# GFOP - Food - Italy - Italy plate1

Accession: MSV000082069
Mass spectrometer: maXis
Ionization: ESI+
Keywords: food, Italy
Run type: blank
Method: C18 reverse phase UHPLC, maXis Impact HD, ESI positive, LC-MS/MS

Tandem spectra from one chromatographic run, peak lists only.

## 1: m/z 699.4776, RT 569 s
strong (>30%): 699.4789
medium (5-30%): 184.0698 301.0689 337.2722 339.2939 601.5228 602.5217 603.5368 604.5408

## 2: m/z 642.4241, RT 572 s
strong (>30%): 642.4230
weak (<5%): 144.0741

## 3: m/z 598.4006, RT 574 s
strong (>30%): 598.3982 598.8992
weak (<5%): 597.5591

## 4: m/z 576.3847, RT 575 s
strong (>30%): 576.3836

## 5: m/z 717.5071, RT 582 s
strong (>30%): 184.0715
medium (5-30%): 393.2955 575.5028 576.5042 577.5207 603.5320 604.5462
weak (<5%): 157.0997 389.2492 578.5233

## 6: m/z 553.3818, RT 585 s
strong (>30%): 550.6306 553.3806
medium (5-30%): 551.6309

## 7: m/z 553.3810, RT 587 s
strong (>30%): 550.6260 553.3810
medium (5-30%): 298.3421 551.6304

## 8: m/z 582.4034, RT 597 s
strong (>30%): 582.4019

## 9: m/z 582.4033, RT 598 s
strong (>30%): 582.4031

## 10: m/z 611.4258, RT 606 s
strong (>30%): 611.4218
medium (5-30%): 609.3451

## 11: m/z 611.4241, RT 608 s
strong (>30%): 611.4236
weak (<5%): 609.3383

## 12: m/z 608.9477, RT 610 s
strong (>30%): 173.1527

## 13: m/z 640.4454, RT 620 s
strong (>30%): 640.4453

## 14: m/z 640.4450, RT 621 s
strong (>30%): 640.4454
weak (<5%): 115.1091 284.8185 311.2941

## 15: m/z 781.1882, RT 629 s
strong (>30%): 184.0722 781.1922
medium (5-30%): 146.9816 223.0623 285.0092 286.0063 299.0649 300.0586 301.0607 355.0684 356.0674 357.0666 358.0699 359.0253 360.0316 361.0259 372.0990 373.0963 430.0839
weak (<5%): 167.0509 224.0612 225.0425 281.0560 371.1050 431.0862 432.0909 723.4839

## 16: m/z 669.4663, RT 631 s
strong (>30%): 669.4662
weak (<5%): 173.1528

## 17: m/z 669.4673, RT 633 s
strong (>30%): 669.4659
weak (<5%): 284.8149

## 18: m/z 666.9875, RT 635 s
strong (>30%): 215.9949

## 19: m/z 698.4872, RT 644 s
strong (>30%): 698.4872

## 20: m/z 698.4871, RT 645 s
strong (>30%): 698.4872
weak (<5%): 577.5158

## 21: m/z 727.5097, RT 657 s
strong (>30%): 727.5079
medium (5-30%): 685.4377 686.4376
weak (<5%): 184.0721

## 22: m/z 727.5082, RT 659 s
strong (>30%): 727.5071
medium (5-30%): 685.4281 686.4318

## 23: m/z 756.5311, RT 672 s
strong (>30%): 756.5309
medium (5-30%): 184.0712

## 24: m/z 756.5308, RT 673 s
strong (>30%): 184.0715 756.5278

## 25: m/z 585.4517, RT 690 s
strong (>30%): 585.4489

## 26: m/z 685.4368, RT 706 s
strong (>30%): 685.4359

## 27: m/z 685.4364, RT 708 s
strong (>30%): 685.4365

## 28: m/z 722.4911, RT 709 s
strong (>30%): 685.4357
medium (5-30%): 495.2649 496.2687 551.3291 552.3329 607.3920 608.3955 663.4551 664.4586 686.4392
weak (<5%): 439.2069 609.3972

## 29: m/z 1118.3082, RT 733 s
strong (>30%): 1118.3074
medium (5-30%): 309.2793 1115.8477
weak (<5%): 310.2825

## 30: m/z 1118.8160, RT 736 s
strong (>30%): 1118.8062
medium (5-30%): 309.2788 310.2825

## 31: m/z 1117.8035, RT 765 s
strong (>30%): 1117.8020
medium (5-30%): 309.2784
weak (<5%): 1115.8130

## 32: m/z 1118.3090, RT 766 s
strong (>30%): 1118.3049
medium (5-30%): 309.2797
